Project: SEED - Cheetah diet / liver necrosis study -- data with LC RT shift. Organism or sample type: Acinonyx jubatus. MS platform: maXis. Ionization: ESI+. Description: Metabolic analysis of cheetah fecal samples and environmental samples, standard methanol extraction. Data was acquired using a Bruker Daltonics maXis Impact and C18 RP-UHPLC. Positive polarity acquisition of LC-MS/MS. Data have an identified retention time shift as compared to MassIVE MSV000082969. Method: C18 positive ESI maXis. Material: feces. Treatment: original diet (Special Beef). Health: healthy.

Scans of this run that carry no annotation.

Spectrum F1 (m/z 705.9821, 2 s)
strong (>30%): 644.0115 705.9782
medium (5-30%): 84.9618 602.0281 645.0125 685.9742

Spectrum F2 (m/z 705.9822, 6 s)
strong (>30%): 644.0097 705.9807
medium (5-30%): 582.0065 602.0278 603.0287 643.9490 645.0114
weak (<5%): 493.7590 685.9778

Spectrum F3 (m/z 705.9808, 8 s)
strong (>30%): 644.0117 705.9816
medium (5-30%): 84.9619 602.0193 645.0187

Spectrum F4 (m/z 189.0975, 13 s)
strong (>30%): 84.9603 86.9938
medium (5-30%): 68.9829 87.9936 105.0039 117.0397 123.0129
weak (<5%): 88.9520 96.9889 127.0238 145.0355

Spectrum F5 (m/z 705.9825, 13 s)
strong (>30%): 158.9642 226.9515 288.9225
medium (5-30%): 72.0813 89.1082 90.9765 169.9857 216.9243 220.9366 232.9110 237.9706 242.9234 272.9466 278.8957 294.8773 299.9438 300.8972 304.8970 305.9604 350.8913 362.8667 362.9267 367.9303 368.8834 418.8743 430.8531 435.9179 705.9726

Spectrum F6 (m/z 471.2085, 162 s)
strong (>30%): 195.0769 223.0714
medium (5-30%): 132.0650 196.0797 224.0730 294.1418
weak (<5%): 86.0634 121.0752 151.0875 179.0829 410.0979

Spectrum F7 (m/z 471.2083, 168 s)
strong (>30%): 195.0760 223.0714
medium (5-30%): 132.0658 224.0745 294.1465 322.1368
weak (<5%): 167.0806 196.0775 213.0929 232.1459

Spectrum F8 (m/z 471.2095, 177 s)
strong (>30%): 195.0763 223.0718
medium (5-30%): 132.0666 155.0822 196.0786 224.0730 294.1442 322.1412
weak (<5%): 166.0498 173.0941 187.1057 232.1450

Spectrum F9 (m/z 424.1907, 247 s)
strong (>30%): 180.1024
medium (5-30%): 124.0756 181.1051 303.1726 349.1971
weak (<5%): 120.0817 133.1022 138.0909 265.1804

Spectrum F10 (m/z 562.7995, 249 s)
strong (>30%): 215.1389
medium (5-30%): 70.0661 86.0976 137.0609 151.0404 172.0736 179.0702 183.1484 211.1457 214.1196 216.1410 241.0941 259.1043 370.1357
weak (<5%): 120.0805 155.0822 169.1326 184.0743 186.1241 217.0844 371.1230 487.2135

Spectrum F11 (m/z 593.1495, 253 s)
strong (>30%): 179.0716 181.0490
medium (5-30%): 70.0635 116.0698 120.0800 126.0234 137.0596 138.0619 143.0836 151.0387 153.0562 155.0836 161.0925 165.0930 167.0723 169.1023 173.0929 183.0505 189.0926 217.1222 219.1116 255.0708 335.2389 345.0374 345.1484 355.1678 478.2570 591.3156

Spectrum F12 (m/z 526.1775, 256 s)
strong (>30%): 485.1508 503.1629 504.1634
medium (5-30%): 369.1743 387.1840 405.1944 486.1534 487.1522 505.1625
weak (<5%): 388.1874 423.2102 467.1418 521.1725

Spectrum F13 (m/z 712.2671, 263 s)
strong (>30%): 550.2151 712.2670
medium (5-30%): 534.2475 551.2188 552.2170 568.2254
weak (<5%): 409.2354 569.2298

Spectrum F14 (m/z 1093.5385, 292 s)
strong (>30%): 464.2837 465.2865 478.2630 500.3048 514.2827
medium (5-30%): 163.0590 203.1800 335.2379 405.3512 423.3621 424.3638 460.2525 461.2584 466.2849 479.2649 482.2950 483.2964 496.2720 497.2765 501.3038 515.2838 1013.5858 1014.5828 1015.5827
weak (<5%): 480.2657 484.2969 504.2772 516.2867

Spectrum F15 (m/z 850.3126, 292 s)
strong (>30%): 464.2838 465.2840
medium (5-30%): 271.0599 339.2681 466.2873 482.2936
weak (<5%): 272.0646 340.2730

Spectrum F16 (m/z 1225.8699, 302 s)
strong (>30%): 355.2643 373.2743
medium (5-30%): 356.2683 374.2777 391.2840
weak (<5%): 337.2517 357.2700 375.2764 392.2895 799.5749 817.5825 818.5817

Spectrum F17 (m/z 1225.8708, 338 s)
strong (>30%): 355.2641 373.2747
medium (5-30%): 356.2674 374.2780 391.2852 799.5730 817.5829 818.5866
weak (<5%): 375.2808 800.5763 819.5897

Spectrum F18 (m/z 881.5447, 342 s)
strong (>30%): 355.2638 357.2782 373.2736
medium (5-30%): 356.2668 358.2825 374.2780 386.2906 391.2829
weak (<5%): 337.2539 339.2686 375.2830 387.2941

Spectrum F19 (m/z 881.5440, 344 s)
strong (>30%): 355.2634 357.2784 373.2751
medium (5-30%): 356.2662 358.2821 374.2758 397.2717
weak (<5%): 245.1564 337.2550 375.2819 386.2968 398.2737 431.2738 489.2378

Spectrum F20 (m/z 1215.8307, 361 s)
strong (>30%): 823.5395 824.5435
medium (5-30%): 825.5458

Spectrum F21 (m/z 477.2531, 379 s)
strong (>30%): 304.2640 431.2486 449.2563 450.2612
medium (5-30%): 305.2674 395.2266 396.2285 413.2349 414.2422 432.2508 451.2651 467.2686
weak (<5%): 135.1180 165.0907 357.2828 468.2720

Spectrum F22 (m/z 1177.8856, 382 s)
strong (>30%): 357.2794 358.2826 375.2896
medium (5-30%): 339.2688 359.2857 376.2930 767.5822 785.5925 786.5960
weak (<5%): 340.2718 393.2999 768.5848 787.6002

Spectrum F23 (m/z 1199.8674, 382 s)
strong (>30%): 415.2827
medium (5-30%): 416.2860 433.2933 807.5747 808.5779
weak (<5%): 417.2894 434.2967

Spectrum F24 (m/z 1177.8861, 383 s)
strong (>30%): 357.2796 358.2827 375.2898
medium (5-30%): 339.2687 359.2856 376.2932 767.5826 785.5928 786.5961
weak (<5%): 340.2720 393.3002 787.6004

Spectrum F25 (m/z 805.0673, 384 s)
strong (>30%): 413.2668 415.2825
medium (5-30%): 357.2799 358.2830 414.2704 416.2860 433.2934
weak (<5%): 608.4188

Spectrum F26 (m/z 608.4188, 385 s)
strong (>30%): 357.2797
medium (5-30%): 165.0908 358.2828 413.2379 429.2316 431.2481 432.2525 447.2424 448.2475 449.2587 450.2620 467.2687
weak (<5%): 149.1328 161.1329 175.1484 195.1371 215.1814 221.1551 247.1700 275.2021 339.2694 355.2647 359.2866 403.2680 410.2571 411.2647 430.2383 465.2519

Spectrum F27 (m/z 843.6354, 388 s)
strong (>30%): 397.3107 415.3215
medium (5-30%): 357.2809 395.2961 398.3141 413.3057 416.3230
weak (<5%): 355.2627 399.3201

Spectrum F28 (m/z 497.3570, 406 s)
strong (>30%): 184.0732 497.3587
medium (5-30%): 133.1037 135.1170 163.1474 195.0032 201.1670 215.1764 245.1874 439.3529
weak (<5%): 185.1328

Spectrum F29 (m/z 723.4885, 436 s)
strong (>30%): 723.4874
weak (<5%): 297.0611 355.2637 359.3066 451.2807

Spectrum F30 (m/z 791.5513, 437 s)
strong (>30%): 415.2510 433.2641 451.2740 791.5492
medium (5-30%): 397.2410 416.2628 417.2538 434.2717 452.2781 453.2823
weak (<5%): 287.2380 359.2944 421.2719 450.2088 576.3943

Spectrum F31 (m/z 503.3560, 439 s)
strong (>30%): 503.3562
medium (5-30%): 397.2458 415.2529 416.2599 433.2635 434.2636 451.2725
weak (<5%): 398.2473 452.2792 470.2918 501.3505

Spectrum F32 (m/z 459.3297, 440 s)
strong (>30%): 457.3286 459.3296
weak (<5%): 456.3139

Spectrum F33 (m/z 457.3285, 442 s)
strong (>30%): 457.3287
medium (5-30%): 455.3137

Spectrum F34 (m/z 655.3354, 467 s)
strong (>30%): 655.3323

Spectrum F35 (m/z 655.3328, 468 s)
strong (>30%): 655.3347

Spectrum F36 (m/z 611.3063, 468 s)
strong (>30%): 611.3091
weak (<5%): 147.0464

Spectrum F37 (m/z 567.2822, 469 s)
strong (>30%): 567.2802
weak (<5%): 566.6189

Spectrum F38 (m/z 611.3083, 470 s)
strong (>30%): 611.3076
weak (<5%): 283.2622

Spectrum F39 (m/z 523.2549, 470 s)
strong (>30%): 523.2558
weak (<5%): 248.1012 483.3409

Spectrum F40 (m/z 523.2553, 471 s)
strong (>30%): 523.2541
medium (5-30%): 522.5961
weak (<5%): 523.6007

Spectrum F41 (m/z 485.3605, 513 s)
strong (>30%): 485.3584
medium (5-30%): 251.1265

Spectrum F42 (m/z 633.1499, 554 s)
strong (>30%): 633.1512
medium (5-30%): 355.0687 356.0665 357.0654
weak (<5%): 123.0428 137.0600 223.0614 224.0647 225.0572 251.0873 267.9891 268.9973 281.0532 285.0110 286.0091 287.0094 299.0575 300.0688 301.0654 343.0152 358.0669 361.0224 630.4724

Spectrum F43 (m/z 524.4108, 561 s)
strong (>30%): 522.5962
medium (5-30%): 190.9017 198.0604 209.0789 223.0916 237.1096 522.5184
weak (<5%): 252.8705 521.3456

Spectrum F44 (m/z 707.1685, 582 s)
strong (>30%): 707.1678
medium (5-30%): 357.0690
weak (<5%): 224.0626 267.0049 281.0497 285.0117 287.0090 300.0585 302.0565 341.0173 343.0147 355.0726 356.0713 358.0676 359.0262 361.0303 362.0311 372.0987

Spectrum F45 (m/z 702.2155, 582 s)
strong (>30%): 223.0632 299.0612 355.0717 356.0719 359.0289
medium (5-30%): 147.0653 149.0435 207.0327 224.0579 225.0441 227.1277 266.9984 281.0493 285.0101 297.0891 298.0870 300.0613 301.0640 341.0221 357.0717 360.0310 361.0291 371.0986 372.0987 373.1018 429.0848 431.0830 445.1231

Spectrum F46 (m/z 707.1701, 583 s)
strong (>30%): 707.1693
medium (5-30%): 356.0683 357.0685
weak (<5%): 223.0629 225.0614 227.0399 267.0008 285.1390 286.0118 299.0577 300.0627 301.0607 309.1418 355.0687 361.0239 705.4431

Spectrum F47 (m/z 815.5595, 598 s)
strong (>30%): 815.5626
medium (5-30%): 209.0760
weak (<5%): 197.0769 351.1807

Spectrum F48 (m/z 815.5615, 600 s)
strong (>30%): 815.5604
medium (5-30%): 815.0439

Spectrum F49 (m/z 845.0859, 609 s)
strong (>30%): 845.0854
medium (5-30%): 123.0459 190.9024 197.0797 271.1170 283.1180 311.1391 737.5024

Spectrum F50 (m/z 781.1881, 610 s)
strong (>30%): 781.1873
medium (5-30%): 223.0667 281.0513 299.0620 300.0607 301.0593 355.0705 356.0703 357.0696 359.0294 360.0252
weak (<5%): 147.0651 197.0793 224.0660 225.0455 268.9897 283.0537 286.0108 341.0181 342.0211 358.0687 361.0240 371.0995 372.0968 374.0984 429.0865 430.0917 431.0886

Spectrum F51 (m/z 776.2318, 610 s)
strong (>30%): 299.0625 355.0700 356.0726 359.0267 371.1020
medium (5-30%): 73.0480 147.0665 149.0441 223.0624 224.0625 225.0432 266.9987 281.0511 285.0071 286.0097 297.0851 300.0644 301.0597 341.0170 357.0679 360.0267 361.0260 372.0993 373.0900 429.0883 430.0902 431.0842 445.1197
